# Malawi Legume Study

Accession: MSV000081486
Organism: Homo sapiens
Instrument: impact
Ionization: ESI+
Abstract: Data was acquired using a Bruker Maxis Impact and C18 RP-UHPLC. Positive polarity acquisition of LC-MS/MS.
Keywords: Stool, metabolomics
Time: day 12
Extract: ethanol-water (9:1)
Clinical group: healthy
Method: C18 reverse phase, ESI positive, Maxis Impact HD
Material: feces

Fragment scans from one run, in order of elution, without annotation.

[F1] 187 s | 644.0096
strong (>30%): 644.0115
medium (5-30%): 399.0609 420.0548 641.0073 602.0243 260.9307 376.0418 417.8125 642.3419 481.0018 501.0602 582.0243 641.5065
weak (<5%): 485.1372 607.3749 181.1158 460.2086 244.1701 322.1143 347.8273 406.9763 573.5646 553.1359 125.0567 226.1141 377.4387 518.0833 573.9619 483.2409 521.0889 565.5923 572.9897 135.0812 219.0139 289.9626 165.0563

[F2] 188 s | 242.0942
strong (>30%): 242.0947 137.0602
medium (5-30%): 197.0099 160.9873 150.0660 113.0873 229.0858 174.0501 214.0656 211.0802 227.0725 215.0222 216.2094 115.0566 164.9838 179.0036 218.0841 192.0898 145.0942 210.0121 239.0164 170.0628 212.8892 228.0269 114.0910 223.1640 158.0455 193.0135 196.9795
weak (<5%): 122.0309 121.0256 147.0495 159.0073 169.0643 181.0132 187.1545

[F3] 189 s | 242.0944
strong (>30%): 242.0916 197.0096
medium (5-30%): 179.0034 137.0602 229.0876 183.0746 222.0788 174.0441 160.9836 213.0698 215.0183 178.0391 181.0202 113.0610 210.0203 180.1045 225.1054 228.0291 200.0014 198.0162 238.0404 217.0713 230.0863 182.8456 226.0251
weak (<5%): 198.1404

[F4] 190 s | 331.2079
strong (>30%): 331.2091
medium (5-30%): 149.0579 308.0387 99.0247 299.9561
weak (<5%): 296.0711 284.0651 285.0652 329.1898 147.0479 203.1406 213.1008 247.0145 189.1292 131.0026 166.1608 187.1210 241.0968 109.0583 155.0825 218.0864 288.1354 296.9039 218.0455 304.1032 137.0953 310.0933 173.0235 283.2951

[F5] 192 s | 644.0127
strong (>30%): 644.0085
medium (5-30%): 641.0083 592.8633 632.4548 622.0301 641.7365 317.0448 253.1363 387.1174 641.6744 619.9762 195.0840 462.0591 642.3794 206.0443 296.9987 357.1798 641.3480 217.8840 413.1045 241.0471 390.0535 447.1460 566.9385 151.0529 277.1942 304.0610 532.5193 553.9825 580.1732 582.4604 175.0432 176.0797 209.0939 249.0531 253.0378

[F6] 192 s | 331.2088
strong (>30%): 331.2101
medium (5-30%): 149.0587 329.1914
weak (<5%): 150.0612 232.0162 240.0744 219.0186 239.0421 320.9789 258.0258 152.1049 174.0755 241.0593 233.0370 100.1385 321.6615 106.0344 118.9205 177.0553 234.9549 315.1278 226.9978 298.1826 124.0435 124.0854 300.8679 179.0147 197.0291

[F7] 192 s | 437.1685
strong (>30%): 437.1743 378.0961 420.1462
medium (5-30%): 379.1046 366.0935 321.0754 421.1475 140.0707 367.1049 348.0807 306.0936 111.0795 400.2415 278.0584 329.0993 272.0359 255.9779 263.0719 232.1002 257.1231 302.1303 335.0738 370.0965 110.0650 172.1393 360.8274 166.0917 211.1471 390.7278 221.1110 262.0999 323.0698 160.0033 298.0594 181.0654 215.9994

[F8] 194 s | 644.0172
strong (>30%): 644.0086
medium (5-30%): 641.0013 327.9309 503.2701 642.3571 110.0703 642.3017 374.9714 208.1067 259.8481 360.8615 437.0208 536.8080 553.5026
weak (<5%): 324.0360 498.3245 268.0446 273.1119 310.1759 411.2827 623.0314 169.1296 253.1626 288.0856 318.8577 347.2069 602.0197 115.9613 529.1297 136.9825 176.0390 215.1759 488.9789 515.6677 642.1431 171.1194

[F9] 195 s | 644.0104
strong (>30%): 644.0082
medium (5-30%): 187.1429 641.0114 546.6190 300.0440 609.2404 641.5073 374.9594 233.0748 184.0297 390.1296 470.7746 371.0636 445.7205 642.1591 554.7998 590.2125 527.0024 276.1065 287.1152 292.1093 411.0222 203.1255 145.0979 374.1852 379.0359 409.2296 460.0533 517.9948
weak (<5%): 601.9562 317.1050 332.1230 486.0835 500.1705 522.2814 589.0103

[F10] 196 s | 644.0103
strong (>30%): 644.0123
medium (5-30%): 623.0380 187.1411 373.1821 323.9297 161.0177 641.0102 441.9594 586.2509 642.2797 641.1721 642.0013 268.0783 298.9706 478.5101 580.2117 177.0517 390.6853 395.2879 538.6071 105.0682 184.0351 254.1967 265.9350 373.9561 247.1118 393.1938 486.9773 269.1006 288.9518 417.0044 641.4982 224.9602 453.1298 495.2190 544.1531

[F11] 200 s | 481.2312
strong (>30%): 481.2347
medium (5-30%): 337.1112 156.0785 479.7141 454.2776 446.2725 395.0138 218.0464 211.1409 265.1368 265.0331 363.7300 208.9606 460.1580 334.1940 318.8965 334.2272 338.1281 127.0388 163.0303 294.1833 461.0249 134.9292 182.0936 426.9557 450.1092 450.9437 111.9685 255.0798 463.2574 419.4916 128.0045 195.0204 270.9778 454.9203 212.0637

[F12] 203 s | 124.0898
strong (>30%): 84.9630 111.0222

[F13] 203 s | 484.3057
strong (>30%): 484.3038
medium (5-30%): 110.0699 86.0945 156.0769 482.2874 430.0172 422.2823 311.1057 389.4389 430.0798 127.0837 140.0725 242.8984 255.1463 321.1931 390.2224 438.2989 409.2618 283.0916 420.2624 203.0252 404.8920 177.0574 379.0289 384.6640 308.9813 466.1525 383.0912 399.1035 132.0990 213.1604 421.3556 468.3296 136.0203 191.0400 254.0838

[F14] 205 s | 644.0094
strong (>30%): 644.0154
medium (5-30%): 431.2469 629.2990 455.9877 641.7495 642.2794 213.1066 324.9880
weak (<5%): 393.9841 282.0275 459.1048 315.1474 429.0658 641.0063 249.1198 252.1553 409.9847 550.8875 434.8972 520.0198 538.6284 87.0779 148.0433 210.1077 290.0856 441.0019 123.9992 464.1598 529.6198 628.2408 195.0644 204.0173 356.1542 362.9542 592.4989 598.2598

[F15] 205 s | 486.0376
strong (>30%): 484.3028
medium (5-30%): 126.0590 457.7822 110.0708 170.0731 438.3072 467.2963 352.1949 98.0545 458.0346 210.9105 425.6792 257.1251 294.2076 438.2436 204.0425 137.0596 364.7803 186.9670 448.1043 484.4146 158.0832 242.1215 336.8726 420.6921 146.0597 230.1157 278.9289 315.2802 321.0102 339.1135 380.0362 448.2003 109.0993 147.0744 195.1126

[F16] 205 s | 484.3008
strong (>30%): 484.2971
medium (5-30%): 439.3124 430.2863 321.1938 337.0985 438.2901 440.2350 275.0392 110.0737 154.1895 458.0165 457.5314 86.0962 123.0320 163.1116 149.0614 313.2039 365.1563 156.0143 402.2747 418.5094 431.2456 440.3156 192.1418 428.2637 448.2700 481.2152 173.0451 183.1491 195.1087 204.9278 248.1304 254.0694 259.0507 391.2506 449.2455

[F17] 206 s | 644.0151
strong (>30%): 644.0091
medium (5-30%): 641.0115 641.3519 602.0406 640.3820 183.1500 493.7600 132.0538 557.3229 248.0328 250.9037 506.0303 525.9653
weak (<5%): 518.7880 271.1447 295.9883 625.8563 338.0913 410.0189 575.1660 637.9799 641.2396 295.0102 340.0121 533.0108 546.2070 550.0486 640.3290 452.7671 282.1848 337.1032 562.6244 569.1375 591.5487 242.1468 423.0130

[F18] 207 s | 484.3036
strong (>30%): 484.3016
medium (5-30%): 156.0752 438.2979 86.0963 337.1100 392.2360 458.1947 468.2095 218.1156 267.0616 193.9855 318.9186 351.0746 402.0300 449.2617 160.1287 349.1439 406.9828 482.5202 307.6984 440.3136 457.7776 184.0412 222.0946 327.1254 145.0184 198.0284 312.0223 396.2377 319.0573 428.2584 391.2041 126.0568 191.0246 110.0692 205.1607

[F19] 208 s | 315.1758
strong (>30%): 149.0608
medium (5-30%): 150.0633 313.2069 198.0222 105.0293 269.1346 277.0877 222.9717 274.9985 308.6759 274.9152 222.0073 266.1268 231.1061 198.9388 213.1123 290.1971 311.0530
weak (<5%): 145.0238 253.1406

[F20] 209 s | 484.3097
strong (>30%): 484.3065
medium (5-30%): 110.0700 337.0916 466.2812 156.0771 471.5483 183.1450 195.1109 381.4679 386.9485 469.2419 113.0938 438.2598 229.1933 99.9855 131.0275 369.2208 467.2837 144.0035 285.0685 321.4009 439.0105 414.9763 449.2483 218.0451 323.1508 341.6581 353.1694 391.8982 439.3221 321.6903 444.2177 466.6998 480.9102 389.0884 465.0600

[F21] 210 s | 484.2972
strong (>30%): 484.3031
medium (5-30%): 119.0860 337.1069 162.9490 438.2145 276.9366 441.1444 86.0924 146.0459 156.0773 246.9853 420.2954 132.9851 142.0456 201.1639 124.1108 294.1694 436.2092 193.1143 240.0911 403.2062 213.1229 345.0501 359.0433 177.0507 199.1461 220.8643 263.0843 281.1875 286.1909 333.2544 395.1952 481.2578 161.0592 167.0661 183.0370

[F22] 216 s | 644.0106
strong (>30%): 644.0183
medium (5-30%): 226.1089 428.4882 290.1611 547.8448 207.0659 640.9495 246.8554 603.0249 126.9500 641.3216 642.3127 216.0993 537.0345 535.1491 280.9339 294.9548 528.3061 189.0396 364.0956 524.9827 640.8160 301.0933 410.1594 562.1813 593.0483 541.8829 223.9460 641.0256 159.1176 211.1578 241.1043 271.2113 276.1211 289.1427 451.2873

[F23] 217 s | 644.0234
strong (>30%): 640.9956 86.0968 602.0384 177.0288 540.9804 294.9409 377.8577 308.0866 285.0237 298.1535 430.1835 363.1136 547.1415 555.8973 123.0529
medium (5-30%): 195.1089 565.4231 288.0333 544.7220 601.4021 338.1487 426.8920 584.1473 327.1771 523.9935 190.0496 192.0623 372.2312 379.3080 470.1742 496.7088 209.0918 402.3096 421.9289 606.0183 243.0340

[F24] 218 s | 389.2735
strong (>30%): 387.2355
medium (5-30%): 371.2602 387.2717 317.2238 372.2671 132.0873 133.0975 354.2492 218.9858 159.1188 237.0822 147.1252 307.2251 350.8864 370.9705 157.0879 352.1001 163.0578 355.2705 222.0612 358.2624 184.1181 196.0120 198.0782 233.1548 235.0808 323.1011 167.0340 181.1343 199.1483 200.1482 210.0292 256.9842 258.9281 183.9773 194.9491

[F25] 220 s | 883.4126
strong (>30%): 323.0931 439.1852 617.2425
medium (5-30%): 883.4139 315.1381 618.2521 263.0699 324.0920 250.1454 298.0974 256.0531 203.0686 776.4435 137.0612 201.0552 207.0569 441.5396 466.9238 620.2051 622.0185 271.0727 296.1028 336.0662 509.3304 619.2515 659.5836 429.1955 880.4178 201.1222 261.0581 521.0179 356.2420 550.5703 352.1405 496.6616 590.2619

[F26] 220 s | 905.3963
strong (>30%): 905.3998
medium (5-30%): 696.2798 279.0875 598.2321 85.0297 622.0069 875.1066 428.8247 597.2219 187.0336 208.0613 420.0538 445.2843 790.1646 884.4117 567.5063 175.0259 298.1586 397.1067 599.0687 901.4928 353.1536 460.1252 503.9190 634.0854 189.1131 893.3821 596.9164 269.1262 277.0331 369.2435 428.0060 592.1297 622.0482 631.1243 746.8976

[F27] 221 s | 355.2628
strong (>30%): 355.2661
medium (5-30%): 353.2524 116.0692 241.1980 332.1931 336.1872 112.9918 329.9846 151.0779 182.1143 214.1615 127.0189 144.0918 173.1301 194.9816 293.0927 103.0506 141.0878 277.2191 331.2990 337.2004 347.1680 84.0808 93.0704 122.1055 119.0857 133.1014 191.1048 211.1449 353.2210 133.0866 201.0601 287.2036 353.0917 131.0826 319.2426

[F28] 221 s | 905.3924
strong (>30%): 905.3914
medium (5-30%): 903.3956 475.1815 223.1104 457.1754 299.1327 125.0418 698.3754 768.2442 244.0922 599.4190 401.2483 806.5667 349.1380 397.9048 622.0223 672.7214 243.1493
weak (<5%): 338.9959 390.1304 545.2181 175.0417 798.6603 898.5579 747.0944 387.2185 400.1469 588.5207 588.8998 707.5676 726.1827 270.0515 282.0316 391.2001 237.1315 351.0813

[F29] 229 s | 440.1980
strong (>30%): 177.0542
medium (5-30%): 323.0946 145.0303 421.2151 324.0973 393.1833 274.0013 329.9493 160.0739 398.3332 355.1100 373.1528 374.2293 156.0164 178.0583 438.2221 159.0064 319.1938 423.1646 111.0370 137.0581 125.0987 198.9651 210.1157 411.2012 324.1615 378.1923 390.0504 173.1165 178.0374 214.9059 321.2697 405.2693 124.0786 149.0531 265.1489

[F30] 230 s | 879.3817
strong (>30%): 177.0540 879.3856 323.0911
medium (5-30%): 439.1845 201.0531 615.2278 411.1854 145.0278 616.2313 265.1612 324.1025 263.0715 248.1300 412.1917 308.0600 703.3494 735.3785 265.0876 422.1650 673.2543 876.7772 146.0348 243.1761 341.1098 586.5126 766.3730 440.1846 203.1082 235.0347 527.1356 692.7232 875.7830 785.6201 292.1533 704.3283 877.4198

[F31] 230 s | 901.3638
strong (>30%): 901.3638
medium (5-30%): 595.1992 177.0555 899.4054 247.0236 816.2905 230.0833 898.3607 609.2009 162.0597 809.6968 842.7228 311.0953 293.0706 429.3024 797.1964
weak (<5%): 860.3820 871.4517 331.0569 459.1794 488.2038 799.5710 426.2108 666.2652 822.3146 124.0775 145.0499 437.1266 169.0307 207.0622 234.8993 249.0436 257.1015 297.1228 725.1227 760.3351

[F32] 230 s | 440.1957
strong (>30%): 177.0562
medium (5-30%): 323.0888 265.1479 324.0889 145.0243 247.8438 393.1706 438.5323 135.0820 238.9916 391.9114 266.0962 116.0763 220.1308 237.0869 398.1411 420.3364 146.0318 424.2476 437.3051 178.0558 206.0370 381.4720
weak (<5%): 237.0351 190.0418 228.1484 307.0060 266.1874 298.1183 416.0125 265.1180 84.0806

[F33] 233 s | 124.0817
strong (>30%): 112.0392 84.0456 84.9601 95.0480

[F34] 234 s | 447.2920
strong (>30%): 447.2906
medium (5-30%): 430.2246 291.1938 188.9706 431.2210 231.9797 240.2481 407.0609 386.9947 429.0913 308.8862
weak (<5%): 177.0483 179.0462 217.0728 418.2261 134.0431 148.1188 423.2767 445.1766 125.0980 229.0714 277.0492 288.1566 351.1999 183.1178 196.0738 211.1068 84.0810 171.0897 241.1825 206.0059 291.1508 292.2031 380.9006 414.1165 438.0853

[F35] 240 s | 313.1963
strong (>30%): 149.0596 313.1993
medium (5-30%): 271.1551 175.1437 273.1449 249.1453 290.0123 144.1037 187.1457 210.1491 248.9891 255.1629 294.1012 163.0285 217.1182 225.9336 81.0664 80.9470 124.0820 122.0990 153.1241 311.2130
weak (<5%): 120.0770 150.0669 225.1481 256.1609 301.0980 190.0301 98.0336 133.0579 253.1345 256.1914 264.2024

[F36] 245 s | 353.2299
strong (>30%): 353.2290
medium (5-30%): 351.2179 272.9591 263.1662 269.0830 109.0291 249.0870 319.8563 179.9992 147.1207 228.0917 130.0760 284.9100 308.7198 150.0542 157.1074 240.0995 335.2984 351.1797 216.9742 224.9737 159.1179 160.1262 217.1200 227.1282 115.0564 262.0307 274.1517 334.1699 348.9952
weak (<5%): 99.0450 123.1134 269.0325 125.0190 315.1003 319.1633

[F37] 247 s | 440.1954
strong (>30%): 177.0546
medium (5-30%): 145.0318 325.1174 178.0556 326.1081 146.0283 291.1311 351.0883 253.1997 381.4126 355.0231 435.8177 235.1143 422.2806
weak (<5%): 262.2229 134.0719 142.9372 165.1255 258.0320 143.0841 223.0112 324.2141 220.9444 279.1188 331.2237 233.0561 299.1420 195.0768 267.2039 340.9773 435.0371

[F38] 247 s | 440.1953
strong (>30%): 177.0543
medium (5-30%): 325.1078 291.1407 413.2132 145.0282 178.0507 146.0301
weak (<5%): 313.1329 326.1102 177.0198 295.2291

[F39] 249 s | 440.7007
strong (>30%): 177.0532 145.0275
medium (5-30%): 325.0982 308.0650 351.0819 178.0526 262.1230 179.0677 85.0287 147.0461 291.1217 263.8851 134.9837 194.0695 307.0692 368.2309 221.0589 291.0760 224.9650 268.1349 117.0280 222.0538 313.9640 318.2019 389.2628 307.1028 120.0777 206.1151 331.0584 414.2024 162.1085 281.1113 422.2513 439.1747 149.0586 175.1578

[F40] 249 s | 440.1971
strong (>30%): 177.0534 145.0300
medium (5-30%): 308.0697 178.0575 146.0340 179.0608 134.0410 351.0852 273.0477 422.1541 394.4613 149.0586 122.9099 322.7003
weak (<5%): 345.8702 401.3089 432.7576 163.1073 256.1118 421.3692 150.0412 420.3189 245.1896 352.0897 110.0528 157.1010 257.2054 294.0869 325.0979 328.9514
